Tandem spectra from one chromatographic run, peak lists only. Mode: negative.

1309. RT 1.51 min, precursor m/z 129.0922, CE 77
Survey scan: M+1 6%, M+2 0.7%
129.0568	3
129.0923	100
129.1175	1
129.1321	1

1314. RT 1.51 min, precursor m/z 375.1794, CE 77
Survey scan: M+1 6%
71.0138	10
167.8792	4
192.1150	5
220.1472	35
221.1546	100
236.1052	88
274.8820	4
293.1766	9

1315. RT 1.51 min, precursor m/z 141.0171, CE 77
59.0139	100

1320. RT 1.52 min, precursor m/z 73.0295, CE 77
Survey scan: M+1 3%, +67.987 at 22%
62.9243	1
73.0296	100

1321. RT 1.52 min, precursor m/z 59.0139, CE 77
52.3496	40
59.0138	100

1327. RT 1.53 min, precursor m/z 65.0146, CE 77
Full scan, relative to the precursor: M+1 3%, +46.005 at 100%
64.0068	2
65.0146	100

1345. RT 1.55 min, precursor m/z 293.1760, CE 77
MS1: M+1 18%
71.0139	5
192.1157	6
220.1471	49
221.1549	100
236.1057	74
293.1766	4

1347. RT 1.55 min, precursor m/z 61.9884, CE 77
45.9935	7
61.9885	100

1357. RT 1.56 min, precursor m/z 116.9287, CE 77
73.0295	2
90.0100	8
99.9259	40
116.9286	100

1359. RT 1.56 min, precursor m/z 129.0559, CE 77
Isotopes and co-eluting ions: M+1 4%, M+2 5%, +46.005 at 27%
129.0562	12
129.0923	100

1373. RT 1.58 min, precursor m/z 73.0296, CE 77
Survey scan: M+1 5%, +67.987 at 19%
72.9933	2
73.0296	100

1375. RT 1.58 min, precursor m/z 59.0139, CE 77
56.0832	35
59.0141	100

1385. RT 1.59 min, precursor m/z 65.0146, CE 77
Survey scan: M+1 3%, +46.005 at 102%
64.0068	3
65.0146	100

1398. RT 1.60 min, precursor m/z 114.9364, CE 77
97.9315	1
114.9365	100

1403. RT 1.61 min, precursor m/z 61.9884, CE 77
45.9935	7
61.9884	100

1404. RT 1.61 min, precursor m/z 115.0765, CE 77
114.9089	1
114.9365	100
114.9704	1
115.0766	24

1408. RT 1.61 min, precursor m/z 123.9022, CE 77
41.0145	2
41.9987	1
82.0412	1
123.9023	100

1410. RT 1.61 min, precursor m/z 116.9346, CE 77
73.0298	1
90.0100	1
99.9259	17
116.9361	100

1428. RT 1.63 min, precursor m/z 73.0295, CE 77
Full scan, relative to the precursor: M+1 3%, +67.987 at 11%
73.0296	100

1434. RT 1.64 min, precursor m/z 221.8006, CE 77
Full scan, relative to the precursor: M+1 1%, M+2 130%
123.9022	100
221.8006	14

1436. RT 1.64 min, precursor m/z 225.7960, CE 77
123.9023	23
125.8999	100
127.8974	26
225.7961	18

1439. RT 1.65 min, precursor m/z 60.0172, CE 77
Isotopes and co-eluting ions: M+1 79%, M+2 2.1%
59.9855	1
60.0173	100

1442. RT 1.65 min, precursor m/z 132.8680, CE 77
41.0147	1
65.0146	1
77.9056	1
106.0412	1
132.8681	100

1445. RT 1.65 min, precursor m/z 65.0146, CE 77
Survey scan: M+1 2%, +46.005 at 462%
45.9956	1
65.0146	100

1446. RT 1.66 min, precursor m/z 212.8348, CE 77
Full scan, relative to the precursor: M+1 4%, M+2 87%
52.9518	6
68.0252	5
114.9363	100
123.9023	36
212.8336	10

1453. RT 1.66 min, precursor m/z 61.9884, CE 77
45.9935	7
61.9885	100

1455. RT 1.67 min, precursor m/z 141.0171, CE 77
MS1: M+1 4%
59.0139	100

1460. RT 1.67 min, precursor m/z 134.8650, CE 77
60.9369	1
92.8954	1
99.9260	2
134.8656	100

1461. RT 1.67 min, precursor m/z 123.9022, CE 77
41.0147	5
82.0412	3
123.9022	100

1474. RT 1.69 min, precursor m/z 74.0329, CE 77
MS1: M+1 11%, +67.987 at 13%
46.8083	6
47.1612	7
53.3959	7
63.8855	7
74.0330	100

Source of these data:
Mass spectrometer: Thermo Orbitrap Exploris 240
Run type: pooled QC
Run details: material: Bacterial cells
Study: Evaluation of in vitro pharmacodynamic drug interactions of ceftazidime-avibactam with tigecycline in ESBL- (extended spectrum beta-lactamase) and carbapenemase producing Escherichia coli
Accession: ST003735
